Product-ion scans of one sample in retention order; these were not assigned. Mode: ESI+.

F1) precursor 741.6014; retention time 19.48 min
439.357	8.10%
461.279	35.99%
463.312	17.43%
485.313	96.58%
487.456	4.26%
575.444	29.00%
597.408	100.00%

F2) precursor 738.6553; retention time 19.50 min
263.226	3.06%
439.429	29.10%
440.423	34.81%
441.412	23.05%
463.385	21.17%
464.369	54.15%
465.371	79.15%
467.391	6.35%
482.461	3.17%
576.368	17.69%
577.378	100.00%
720.130	4.10%
721.377	11.80%

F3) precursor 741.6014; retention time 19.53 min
439.414	11.70%
459.408	4.02%
461.302	36.30%
463.317	16.05%
485.294	100.00%
487.425	3.64%
575.506	23.41%
597.402	98.54%

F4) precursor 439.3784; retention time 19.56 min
108.977	46.75%
111.040	6.35%
123.018	30.83%
125.077	7.58%
126.981	100.00%
136.995	18.24%
139.098	4.04%
151.083	11.25%
165.068	7.42%
221.092	9.53%
239.086	74.71%
421.296	3.08%

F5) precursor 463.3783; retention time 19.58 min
108.964	14.97%
121.094	19.68%
123.086	10.85%
126.945	37.33%
133.038	17.31%
134.953	22.67%
147.037	15.77%
149.034	19.80%
161.030	18.42%
162.987	25.27%
175.038	24.96%
177.060	14.55%
189.038	18.26%
201.153	23.94%
245.125	29.76%
263.152	88.48%
319.199	100.00%
389.286	17.68%

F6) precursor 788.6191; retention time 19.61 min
183.947	100.00%
287.259	4.09%
465.485	3.11%
467.364	16.71%
627.570	3.01%
771.481	12.85%

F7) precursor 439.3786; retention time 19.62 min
108.987	45.12%
111.095	8.75%
123.005	30.05%
125.131	7.58%
126.974	100.00%
137.012	16.76%
151.016	12.05%
165.101	7.70%
221.232	10.56%
239.039	89.60%
257.269	3.08%
370.991	3.22%
383.138	3.30%
420.892	4.67%

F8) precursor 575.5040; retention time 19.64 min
133.038	8.47%
135.120	12.34%
145.079	10.08%
147.061	14.93%
149.037	16.87%
161.146	17.55%
163.058	20.85%
173.052	8.22%
175.102	21.18%
177.175	12.61%
189.162	10.77%
239.161	26.17%
245.279	28.44%
263.101	76.27%
301.255	12.77%
313.193	36.28%
319.204	100.00%
501.430	25.37%

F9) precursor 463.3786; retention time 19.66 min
109.017	14.09%
121.090	22.14%
123.003	13.39%
126.941	38.50%
132.967	21.08%
135.007	26.54%
147.027	13.28%
149.034	22.58%
161.116	19.82%
163.003	27.44%
175.049	27.10%
177.166	13.53%
189.161	14.29%
201.153	26.95%
245.144	35.50%
263.169	88.67%
319.209	100.00%
389.278	15.43%

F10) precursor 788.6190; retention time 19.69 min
183.958	100.00%
287.191	3.11%
467.385	12.68%
487.433	4.10%
627.500	3.27%
771.512	11.57%

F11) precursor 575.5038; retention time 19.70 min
135.110	8.27%
147.139	10.11%
148.980	16.38%
161.169	15.05%
162.995	21.41%
171.001	7.76%
175.062	21.96%
177.145	10.37%
189.017	8.94%
221.185	9.24%
239.142	27.44%
245.128	27.10%
249.166	7.26%
263.155	60.45%
301.242	16.54%
313.287	35.67%
319.218	100.00%
501.516	20.57%

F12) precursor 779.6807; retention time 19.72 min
201.091	5.12%
284.129	12.51%
509.363	100.00%
523.768	45.61%
525.767	12.41%
592.822	19.87%
621.500	16.53%
635.595	90.58%
656.770	19.49%
684.273	4.93%
711.227	14.40%
721.268	27.03%
736.310	11.43%
761.952	12.94%

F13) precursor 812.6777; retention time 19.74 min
184.127	9.88%
208.060	14.28%
292.998	4.43%
311.229	25.81%
467.470	100.00%
491.270	5.42%
511.370	18.35%
556.092	7.85%
605.594	7.12%
629.671	12.98%
651.357	9.89%
714.695	6.21%
725.410	6.10%
752.649	6.35%
753.468	59.96%
794.561	6.73%
795.719	31.42%

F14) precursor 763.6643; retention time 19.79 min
184.074	100.00%
185.025	17.49%
463.470	5.04%
465.349	6.67%
466.528	6.23%
602.571	18.37%
746.543	12.29%

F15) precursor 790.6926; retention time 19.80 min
183.991	100.00%
184.951	28.05%
186.057	8.76%
288.230	5.09%
465.456	3.85%
467.384	10.14%
468.443	11.08%
469.453	7.28%
605.581	14.20%
629.460	7.56%
773.431	24.40%

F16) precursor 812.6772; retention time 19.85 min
208.040	10.12%
227.264	4.31%
293.284	10.21%
311.304	14.95%
467.361	100.00%
511.281	7.59%
605.580	3.51%
651.649	6.25%
725.464	6.73%
753.435	79.25%
795.484	26.93%

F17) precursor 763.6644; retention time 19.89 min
183.954	100.00%
185.014	9.99%
601.429	4.55%
602.400	21.55%
728.697	5.48%
746.531	18.66%

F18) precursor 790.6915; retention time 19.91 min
183.960	100.00%
185.063	29.30%
186.072	11.19%
283.346	3.69%
288.103	3.46%
467.459	9.75%
468.315	13.64%
469.457	11.79%
489.508	8.25%
493.494	3.23%
601.560	3.89%
605.497	21.00%
628.565	4.51%
629.526	16.25%
755.605	4.39%
773.577	23.96%

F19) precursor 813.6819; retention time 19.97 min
207.984	32.08%
227.224	4.13%
293.131	13.44%
311.321	11.38%
312.371	8.83%
466.231	5.18%
467.437	88.04%
468.432	100.00%
511.866	3.48%
512.502	18.33%
577.321	4.26%
652.499	7.02%
692.730	8.76%
715.549	9.59%
741.039	4.95%
753.226	3.65%
754.395	15.04%
796.512	31.49%

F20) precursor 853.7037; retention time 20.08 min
503.395	36.94%
523.547	13.79%
561.690	9.78%
571.546	24.08%
579.590	11.06%
597.571	100.00%
613.582	10.00%
654.273	4.04%
655.545	4.54%
727.682	13.11%
741.407	11.28%
770.000	4.02%
783.778	12.04%
785.409	11.21%
821.000	4.25%
822.146	12.73%
835.727	4.42%

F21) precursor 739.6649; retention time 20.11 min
439.287	20.94%
440.413	39.94%
465.398	45.09%
466.412	97.27%
577.550	12.59%
578.421	100.00%
671.771	3.28%
721.340	19.97%
722.357	11.68%

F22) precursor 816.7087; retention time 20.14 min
183.905	21.19%
317.273	3.61%
472.409	11.10%
517.545	4.42%
519.500	8.33%
529.594	9.84%
533.425	28.10%
626.643	19.09%
655.455	3.76%
731.033	10.69%
747.909	4.59%
792.492	9.86%
799.622	100.00%

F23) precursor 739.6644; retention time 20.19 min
438.503	4.18%
439.313	31.62%
440.433	35.84%
465.377	56.59%
466.378	94.48%
577.384	25.24%
578.567	100.00%
721.408	3.57%
722.571	18.24%

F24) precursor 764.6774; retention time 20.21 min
184.073	100.00%
185.173	28.08%
186.183	4.91%
404.955	4.08%
463.441	40.60%
465.364	34.23%
467.452	44.41%
575.593	12.62%
603.443	59.52%
732.688	5.77%
747.562	18.52%

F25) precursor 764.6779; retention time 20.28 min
184.071	100.00%
184.995	12.98%
263.233	5.06%
463.348	23.49%
465.290	26.81%
467.445	42.02%
511.225	6.16%
526.625	8.81%
529.509	5.04%
575.681	4.06%
603.559	68.75%
696.677	5.03%
747.467	11.98%

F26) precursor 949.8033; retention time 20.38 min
269.245	5.51%
287.306	5.33%
342.234	30.08%
621.394	6.69%
626.533	3.86%
628.451	100.00%
630.448	7.14%
645.557	5.24%
652.407	7.41%
669.483	9.22%
671.525	3.06%
914.792	5.36%
932.646	42.21%

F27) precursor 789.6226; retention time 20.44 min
183.999	100.00%
185.097	12.14%
269.129	4.55%
287.112	11.44%
467.329	27.61%
468.348	16.87%
487.323	4.97%
627.486	6.21%
628.566	3.70%
771.376	7.29%
772.547	9.58%

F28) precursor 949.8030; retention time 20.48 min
269.234	5.26%
287.221	4.22%
342.264	27.29%
621.553	6.21%
626.525	3.53%
627.916	4.41%
628.454	100.00%
630.460	4.77%
645.458	3.31%
652.617	7.32%
669.380	11.52%
914.680	5.86%
932.624	43.09%

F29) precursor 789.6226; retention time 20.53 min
183.943	100.00%
184.940	17.58%
287.233	4.48%
467.361	12.48%
468.512	10.95%
772.504	3.32%

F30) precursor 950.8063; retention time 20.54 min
269.256	6.77%
287.266	5.63%
342.263	34.25%
343.278	14.45%
621.425	6.81%
622.521	6.61%
628.509	68.90%
629.467	100.00%
630.444	5.52%
631.558	5.15%
646.454	5.47%
652.519	5.90%
653.587	7.59%
669.473	6.14%
670.456	9.20%
915.746	7.35%
932.686	16.16%
933.659	69.48%

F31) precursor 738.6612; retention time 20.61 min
439.292	68.07%
465.421	100.00%
577.401	76.86%
721.266	7.87%
721.921	4.47%

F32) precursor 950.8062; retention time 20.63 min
269.218	6.31%
287.237	4.09%
342.270	40.04%
343.316	12.48%
621.410	6.20%
622.519	7.04%
627.663	8.12%
628.515	100.00%
629.476	76.90%
630.554	5.22%
631.516	5.80%
652.465	8.20%
653.442	6.89%
669.384	7.26%
670.547	9.78%
915.722	8.19%
932.682	25.76%
933.673	57.91%

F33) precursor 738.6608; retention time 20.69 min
439.469	34.86%
465.404	100.00%
577.495	91.94%
720.090	8.68%
721.391	26.64%

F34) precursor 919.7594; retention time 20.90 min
263.139	16.87%
317.271	17.26%
319.040	16.10%
424.229	10.25%
444.495	11.46%
470.493	11.99%
510.588	12.74%
573.524	49.68%
574.594	71.39%
597.236	14.34%
600.585	12.93%
622.497	15.93%
637.813	23.23%
663.192	29.00%
792.636	6.90%
859.859	11.61%
873.683	17.48%
902.632	100.00%

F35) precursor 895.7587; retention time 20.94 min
549.681	3.21%
550.507	5.94%
573.539	13.40%
574.403	17.50%
575.387	9.44%
576.560	6.66%
597.361	10.98%
598.496	20.92%
599.568	9.30%
600.470	19.53%
613.620	4.46%
622.610	4.83%
624.607	3.05%
639.629	3.92%
860.638	6.01%
877.752	8.54%
878.620	100.00%

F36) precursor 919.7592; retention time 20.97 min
263.230	4.29%
311.054	5.20%
487.042	6.92%
573.462	61.18%
574.476	100.00%
593.487	5.73%
597.462	8.82%
598.544	11.84%
599.553	26.95%
600.726	7.33%
622.625	25.10%
623.946	4.76%
637.544	32.08%
647.594	4.87%
791.721	11.81%
902.336	19.86%
902.875	35.62%

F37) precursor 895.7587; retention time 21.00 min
241.032	3.31%
311.257	5.55%
337.283	3.69%
549.534	3.62%
573.440	14.64%
574.445	20.74%
575.460	8.51%
576.507	11.12%
597.425	12.23%
598.440	18.48%
599.469	11.77%
600.444	12.08%
602.535	3.27%
624.539	3.82%
877.648	19.70%
878.669	100.00%

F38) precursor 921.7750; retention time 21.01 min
311.302	8.01%
337.286	4.78%
573.434	9.73%
574.431	7.35%
575.508	48.14%
576.441	39.87%
599.434	31.84%
600.430	38.48%
601.520	7.68%
602.569	5.84%
623.467	19.53%
624.438	19.58%
647.535	8.14%
648.462	9.16%
650.451	4.34%
886.667	7.49%
903.654	27.05%
904.610	100.00%

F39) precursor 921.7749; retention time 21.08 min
311.336	6.83%
337.169	4.65%
573.435	4.43%
574.331	6.80%
575.469	42.50%
576.476	54.39%
599.426	25.81%
600.455	38.57%
601.425	9.34%
602.543	9.30%
623.372	9.48%
624.411	19.54%
625.690	5.00%
626.494	4.36%
648.532	13.24%
886.575	13.20%
903.613	12.33%
904.603	100.00%

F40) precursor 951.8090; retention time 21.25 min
269.204	5.85%
342.230	25.90%
343.361	22.25%
344.364	5.01%
621.390	6.38%
623.441	7.55%
628.525	35.60%
629.513	100.00%
630.475	54.35%
631.576	6.00%
647.424	6.22%
653.509	8.20%
654.613	6.62%
669.388	8.15%
671.477	13.37%
916.650	4.69%
933.613	24.28%
934.620	64.21%

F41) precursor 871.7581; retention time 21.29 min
572.377	3.44%
573.456	17.76%
574.459	22.50%
575.401	7.43%
576.474	11.10%
597.431	7.16%
598.378	10.22%
599.441	18.86%
600.408	25.22%
836.541	9.44%
853.633	15.53%
854.598	100.00%

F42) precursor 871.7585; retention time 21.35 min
571.395	4.01%
572.484	3.45%
573.453	25.00%
574.473	23.54%
575.499	15.53%
576.458	13.45%
597.381	14.44%
598.474	13.62%
599.442	25.00%
600.449	17.94%
835.565	5.64%
836.528	9.55%
853.605	53.61%
854.592	100.00%

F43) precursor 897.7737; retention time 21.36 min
575.436	17.04%
576.424	12.24%
597.448	11.50%
598.430	7.17%
599.389	34.30%
600.507	28.86%
601.547	6.97%
602.487	5.56%
623.476	4.28%
624.508	3.07%
862.259	3.78%
862.799	3.38%
879.053	3.15%
879.672	69.58%
880.623	100.00%

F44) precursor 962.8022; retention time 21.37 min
333.328	8.75%
341.175	13.98%
452.455	4.89%
573.636	4.66%
575.554	14.60%
586.772	8.09%
597.360	14.38%
600.414	7.88%
623.535	17.59%
672.545	4.16%
680.327	8.89%
776.852	10.63%
789.495	7.59%
812.591	9.35%
866.055	10.38%
883.000	4.94%
916.626	100.00%
945.861	8.84%

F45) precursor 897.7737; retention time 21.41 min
574.558	4.00%
575.432	18.95%
576.470	15.83%
597.442	11.73%
598.548	10.11%
599.481	45.68%
600.469	25.34%
601.461	11.63%
602.534	6.60%
623.408	5.33%
624.414	4.49%
861.631	5.18%
862.626	5.87%
879.567	91.85%
880.591	100.00%

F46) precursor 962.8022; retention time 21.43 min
341.043	11.05%
485.920	23.84%
574.540	40.60%
596.406	10.64%
597.590	10.77%
598.545	6.57%
599.699	16.69%
600.544	17.61%
617.671	14.29%
667.404	10.74%
683.417	14.40%
689.364	6.20%
730.774	13.18%
894.636	6.58%
904.598	17.48%
916.743	100.00%
944.411	10.24%
946.046	13.34%

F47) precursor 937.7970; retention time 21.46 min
317.263	20.81%
319.266	14.14%
337.226	16.36%
573.494	83.11%
575.502	73.73%
583.678	11.30%
595.549	16.89%
599.492	100.00%
609.638	11.53%
616.591	9.01%
625.861	9.58%
629.482	11.43%
657.673	20.81%
695.558	23.33%
869.639	11.22%
891.610	97.17%
919.870	54.49%
920.674	25.24%

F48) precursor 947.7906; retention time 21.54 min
293.254	6.60%
294.270	5.05%
311.228	7.89%
339.212	9.33%
340.385	4.69%
599.521	7.11%
600.441	21.29%
601.459	53.22%
602.437	93.85%
625.306	10.54%
626.467	14.58%
628.468	5.15%
647.520	8.05%
648.438	16.91%
649.462	5.66%
650.576	18.74%
912.713	7.02%
930.578	100.00%

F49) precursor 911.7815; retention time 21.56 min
512.313	5.30%
547.452	7.02%
564.597	8.47%
565.359	9.22%
573.573	14.79%
587.543	5.70%
589.513	17.04%
612.632	6.68%
613.448	6.52%
615.682	6.49%
630.224	4.85%
655.866	5.73%
872.836	7.62%
875.867	17.58%
876.617	10.53%
892.722	8.13%
893.615	100.00%
894.635	74.90%

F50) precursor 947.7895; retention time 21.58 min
293.222	4.75%
311.168	5.38%
313.261	4.64%
337.289	5.85%
599.359	10.05%
600.444	17.64%
601.477	64.65%
602.469	86.91%
624.466	4.68%
625.490	11.82%
626.568	11.83%
647.476	7.85%
648.432	12.03%
649.497	8.15%
650.486	21.04%
912.668	5.11%
929.565	6.98%
930.653	100.00%

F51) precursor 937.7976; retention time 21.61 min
311.277	8.23%
317.384	9.20%
319.139	13.95%
563.562	8.48%
573.406	95.12%
575.409	69.63%
590.589	10.68%
591.504	6.13%
597.614	26.05%
599.506	48.34%
629.217	20.21%
653.672	9.13%
657.501	9.33%
681.417	23.24%
891.570	100.00%
909.498	14.51%
919.809	17.86%
920.738	17.75%

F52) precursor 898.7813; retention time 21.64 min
575.436	11.52%
576.444	20.85%
577.432	3.64%
597.470	3.79%
598.479	8.68%
599.453	17.32%
600.483	27.51%
601.482	12.47%
602.442	7.04%
623.495	3.02%
624.414	5.24%
862.650	4.77%
880.596	100.00%
881.645	34.77%

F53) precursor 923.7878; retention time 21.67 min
575.492	26.83%
576.471	39.16%
577.433	33.25%
578.419	8.72%
599.446	9.77%
600.466	7.96%
601.488	41.72%
602.507	21.39%
623.402	15.10%
624.450	10.11%
625.519	26.59%
626.448	14.40%
649.471	15.58%
650.454	9.56%
887.573	7.86%
888.590	9.00%
905.647	100.00%
906.637	98.63%

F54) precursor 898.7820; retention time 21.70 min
575.452	16.26%
576.470	26.86%
577.482	6.23%
597.489	3.88%
598.472	10.39%
599.469	20.95%
600.478	27.15%
601.461	16.46%
602.455	8.73%
623.497	3.19%
624.481	8.23%
625.432	3.16%
862.572	6.46%
863.665	3.90%
880.599	100.00%
881.531	54.69%

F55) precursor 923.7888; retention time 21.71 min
313.239	5.77%
575.471	27.49%
576.523	26.68%
577.478	30.93%
578.473	6.44%
599.489	8.04%
600.473	8.58%
601.426	42.60%
602.429	11.62%
623.396	15.11%
624.543	7.62%
625.517	28.56%
626.469	8.08%
649.499	17.50%
887.571	8.44%
888.640	5.33%
905.630	100.00%
906.620	53.52%

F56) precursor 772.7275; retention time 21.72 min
500.472	15.44%
501.431	19.34%
526.457	43.19%
527.406	100.00%
755.423	6.34%

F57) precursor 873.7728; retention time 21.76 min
573.467	15.98%
574.486	6.66%
575.464	39.55%
576.464	8.74%
577.455	7.19%
598.541	3.18%
599.475	38.13%
600.484	9.32%
601.475	15.97%
837.587	8.33%
855.593	100.00%
856.620	18.16%

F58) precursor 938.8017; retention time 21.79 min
319.230	8.14%
466.452	6.96%
573.544	13.85%
574.365	35.99%
575.591	6.11%
576.163	11.56%
576.696	10.89%
600.469	17.69%
609.460	6.63%
628.552	10.02%
629.192	8.41%
630.543	14.67%
657.556	9.11%
658.618	16.58%
682.546	8.34%
883.201	6.82%
892.541	100.00%
920.907	23.74%

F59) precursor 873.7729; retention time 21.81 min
573.475	15.69%
574.481	9.33%
575.454	46.36%
576.467	16.65%
577.472	8.86%
599.473	39.67%
600.491	16.08%
601.449	16.60%
602.460	4.40%
837.559	6.92%
838.652	4.02%
855.633	100.00%
856.628	38.96%

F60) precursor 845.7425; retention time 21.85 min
545.509	3.64%
546.311	6.54%
547.349	15.32%
548.457	25.61%
549.439	9.56%
550.488	9.75%
571.446	8.33%
572.473	14.92%
573.443	25.24%
574.476	42.07%
575.467	5.49%
576.520	11.44%
599.421	10.72%
600.460	20.26%
810.591	13.60%
827.557	9.88%
828.587	100.00%

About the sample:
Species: Mus musculus
Mass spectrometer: LTQ-FT Thermo Scientific
Preparation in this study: Lipid droplets isolated from mouse liver, lipids extracted, diluted 1:50 for TG and 1:3 for phospholipids; reverse-phase C18 UHPLC (Hypersil GOLD) with positive ESI on LTQ-FT Ultra.
Run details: treatment: fed normal chow diet; material: hepatocyte lipid droplets; genotype: wild type; method: TG positive mode LC-MS, LTQ ion trap
Study: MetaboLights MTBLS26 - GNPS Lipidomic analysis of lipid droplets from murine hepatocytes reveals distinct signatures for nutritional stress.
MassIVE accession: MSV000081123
